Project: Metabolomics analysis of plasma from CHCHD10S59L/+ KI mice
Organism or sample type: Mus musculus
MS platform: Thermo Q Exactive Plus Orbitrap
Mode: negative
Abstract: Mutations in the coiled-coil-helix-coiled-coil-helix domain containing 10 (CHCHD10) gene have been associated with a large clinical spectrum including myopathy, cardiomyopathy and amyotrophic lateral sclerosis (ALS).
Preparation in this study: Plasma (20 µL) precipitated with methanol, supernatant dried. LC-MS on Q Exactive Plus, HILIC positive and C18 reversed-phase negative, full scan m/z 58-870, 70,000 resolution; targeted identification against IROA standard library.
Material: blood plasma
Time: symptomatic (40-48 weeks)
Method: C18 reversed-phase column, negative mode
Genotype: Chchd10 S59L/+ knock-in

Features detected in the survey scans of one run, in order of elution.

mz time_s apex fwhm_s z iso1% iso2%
491.044 704 1.7e5 3 - - -
287.082 704 2.0e5 3 - - -
421.156 705 4.8e5 3 1 23 29
393.266 705 1.9e5 3 1 30 -
499.172 705 4.3e5 3 1 31 -
517.131 705 2.1e5 3 1 39 -
511.249 706 3.2e5 3 1 41 -
351.180 706 4.5e5 4 1 21 -
339.218 706 4.2e5 7 1 25 -
315.218 706 2.1e5 4 1 29 -
622.337 706 1.5e5 5 - - -
256.192 706 3.1e5 3 1 18 -
452.303 706 2.5e5 3 1 25 -
599.321 706 2.4e5 93 - - -
419.167 706 1.6e5 3 - - -
464.302 707 6.1e5 3 1 31 -
298.239 707 1.6e5 3 - - -
365.195 707 5.6e5 4 1 18 -
354.229 707 3.7e5 4 - - -
381.192 707 2.1e5 4 - - -
532.290 707 1.7e5 2 - - -
415.133 707 1.8e5 3 - - -
347.146 708 4.3e5 3 1 17 -
293.176 708 1.7e5 4 - - -
455.275 708 4.3e5 3 - - -
269.176 708 2.7e5 4 - - -
523.262 709 2.2e5 4 1 26 -
118.926 709 2.9e5 3 - - -
556.327 710 2.5e5 3 - - -
118.926 710 3.0e5 1 - - -
394.891 710 2.0e5 82 - - -
405.265 710 1.8e5 4 - - -
192.066 711 1.6e5 5 - - -
333.208 712 3.7e5 5 - - -
437.291 712 2.6e5 3 1 24 -
359.264 712 4.5e5 4 1 12 -
372.276 712 1.7e5 3 1 28 -
253.181 712 1.7e5 3 - - -
377.195 713 6.5e5 4 1 20 -
340.250 713 1.8e5 4 - - -
284.224 713 1.7e5 3 - - -
117.918 713 8.3e5 10 - - -
355.211 713 7.0e5 3 1 18 -
279.160 713 4.3e5 3 1 18 -
349.203 713 3.5e5 4 - - -
241.181 714 7.7e5 5 1 20 -
423.199 714 2.4e5 4 1 31 -
445.183 714 2.3e5 4 1 22 -
579.314 714 4.0e5 9 - - -
197.118 714 1.6e5 3 - - -
646.299 714 2.3e5 8 - - -
433.183 715 6.1e5 3 1 22 -
311.185 715 5.9e5 3 1 20 -
501.171 715 2.6e5 3 1 27 -
379.172 715 2.6e5 3 1 19 -
427.166 715 1.8e5 3 - - -
441.316 715 2.7e5 31 - - -
296.223 715 1.8e5 4 - - -
648.314 716 4.0e5 4 1 35 -
342.229 716 2.4e5 4 - - -
716.302 716 1.5e5 4 1 35 -
283.153 717 3.0e5 2 - - -
118.926 717 3.0e5 2 - - -
117.918 718 8.4e5 2 - - -
301.239 718 3.0e5 4 1 30 -
348.232 718 1.6e5 3 - - -
353.234 718 2.8e5 9 - - -
270.208 719 3.1e5 3 1 21 -
253.145 719 2.5e5 3 - - -
201.149 719 4.5e5 10 - - -
118.926 719 2.8e5 2 - - -
450.287 719 2.0e5 2 - - -
447.199 720 6.9e5 4 1 23 -
327.218 720 5.9e5 5 1 22 -
441.182 720 1.9e5 3 - - -
250.112 721 5.1e5 6 - - -
391.138 721 3.5e5 4 1 21 -
307.153 721 3.4e5 3 1 13 -
515.186 721 2.3e5 5 1 32 -
513.170 721 2.7e5 5 1 28 -
507.153 721 2.0e5 4 1 17 -
411.287 721 1.7e5 3 - - -
445.183 721 7.2e5 5 1 24 -
355.211 721 7.1e5 3 1 19 -
209.118 721 2.9e5 4 1 22 -
423.199 721 2.7e5 3 1 24 -
279.160 721 2.6e5 3 - - -
241.181 721 4.3e5 3 1 15 -
118.926 721 3.0e5 3 - - -
483.363 721 2.1e5 27 - - -
359.208 721 1.8e5 4 1 34 -
227.165 722 3.1e5 4 - - -
439.166 722 2.1e5 6 - - -
437.291 722 2.2e5 3 - - -
359.245 722 2.7e5 5 1 22 -
117.918 723 8.0e5 4 - - -
224.056 723 1.8e5 9 - - -
510.254 723 3.3e5 6 1 29 -
285.208 723 2.8e5 5 1 22 -
283.192 723 3.2e5 5 1 18 -
304.192 723 2.6e5 3 1 26 -
373.203 723 2.4e5 5 - - -
313.239 724 7.9e5 6 1 20 -
92.928 724 1.6e5 62 - - -
211.134 725 1.6e5 4 - - -
381.227 725 1.6e5 7 - - -
361.162 725 3.5e5 3 1 25 -
253.181 725 1.7e5 4 - - -
115.932 725 1.6e5 3 - - -
279.197 725 8.5e5 3 1 18 -
347.185 725 2.6e5 3 - - -
365.141 725 1.7e5 39 - - -
293.174 725 9.9e5 3 1 16 -
367.192 725 2.5e5 3 1 24 -
146.960 726 6.1e5 20 - - -
628.327 726 2.3e5 4 - - -
384.276 726 2.2e5 3 1 28 -
340.250 726 5.3e5 3 1 19 -
341.234 726 1.9e5 10 1 26 -
344.980 726 1.8e5 6 - - -
117.918 727 7.8e5 3 - - -
604.327 727 3.4e5 5 - - -
345.132 727 2.7e5 3 1 26 -
280.984 727 1.6e5 6 - - -
405.229 728 4.1e5 3 1 22 -
537.239 729 2.5e5 3 1 32 -
117.918 729 9.1e5 4 - - -
611.244 729 5.2e5 3 1 34 -
679.232 729 2.5e5 3 1 32 -
381.240 729 3.3e5 8 - - -
605.227 729 2.4e5 3 - - -
229.144 729 2.3e5 4 - - -
310.239 730 5.8e5 3 1 17 -
118.926 730 2.8e5 8 - - -
221.155 730 2.6e5 4 1 18 -
443.257 730 2.2e5 3 - - -
530.280 730 5.4e5 7 1 34 -
383.242 730 4.7e5 3 1 24 -
514.285 731 5.6e5 6 1 36 -
451.230 731 2.3e5 3 - - -
267.197 731 9.6e5 5 1 20 -
582.343 731 3.2e5 4 - - -
298.239 731 1.8e5 6 - - -
357.229 731 9.0e5 3 1 21 -
201.113 731 2.4e5 5 - - -
325.239 731 2.2e5 3 - - -
255.197 732 8.1e5 5 1 17 -
301.239 732 4.8e5 6 1 22 -
415.271 732 4.3e5 4 1 26 -
118.926 732 3.0e5 3 - - -
269.213 732 6.0e5 4 1 18 -
377.195 733 2.6e5 5 - - -
325.200 733 1.9e5 7 - - -
447.162 733 2.2e5 2 - - -
457.333 734 6.8e5 3 1 28 7
417.229 734 4.7e5 3 1 29 -
525.321 734 1.9e5 2 1 38 -
114.989 734 1.7e5 2 - - -
171.102 735 6.1e5 13 - - -
241.181 735 3.7e5 7 - - -
146.960 735 6.0e5 7 - - -
166.924 735 1.7e5 95 - - -
117.918 735 8.7e5 4 - - -
192.928 735 5.0e5 158 - - -
117.918 736 7.8e5 1 - - -
113.988 736 5.0e5 144 - - -
441.250 736 2.7e5 6 - - -
293.213 737 4.0e5 5 - - -
256.192 737 2.9e5 3 - - -
118.926 737 2.7e5 5 - - -
117.918 738 9.3e5 4 - - -
146.960 738 5.6e5 1 - - -
114.933 738 5.1e5 2 - - -
229.181 738 4.0e5 3 - - -
114.989 738 1.8e5 12 - - -
249.032 738 1.6e5 7 - - -
403.211 738 1.6e5 4 - - -
232.915 738 1.5e5 33 - - -
335.223 738 8.1e5 4 1 23 -
359.224 738 2.5e5 3 1 27 -
291.197 738 2.4e5 4 - - -
329.197 738 1.6e5 5 - - -
260.917 739 2.4e5 120 - - -
371.244 740 9.2e5 4 1 23 -
357.229 740 6.7e5 4 1 21 -
393.227 740 2.2e5 3 1 22 -
379.211 740 1.9e5 3 - - -
262.112 740 1.7e5 7 - - -
295.228 740 2.6e5 3 1 29 -
118.926 740 2.6e5 2 - - -
301.239 740 4.5e5 3 1 17 -
298.157 741 2.9e5 47 - - -
117.918 741 9.7e5 2 - - -
215.165 741 2.1e5 11 - - -
642.228 741 1.5e5 4 - - -
648.245 742 4.1e5 6 1 39 -
383.242 742 4.6e5 3 1 23 -
510.254 742 4.6e5 7 1 37 -
503.339 742 1.6e5 3 1 31 -
716.232 742 2.0e5 6 - - -
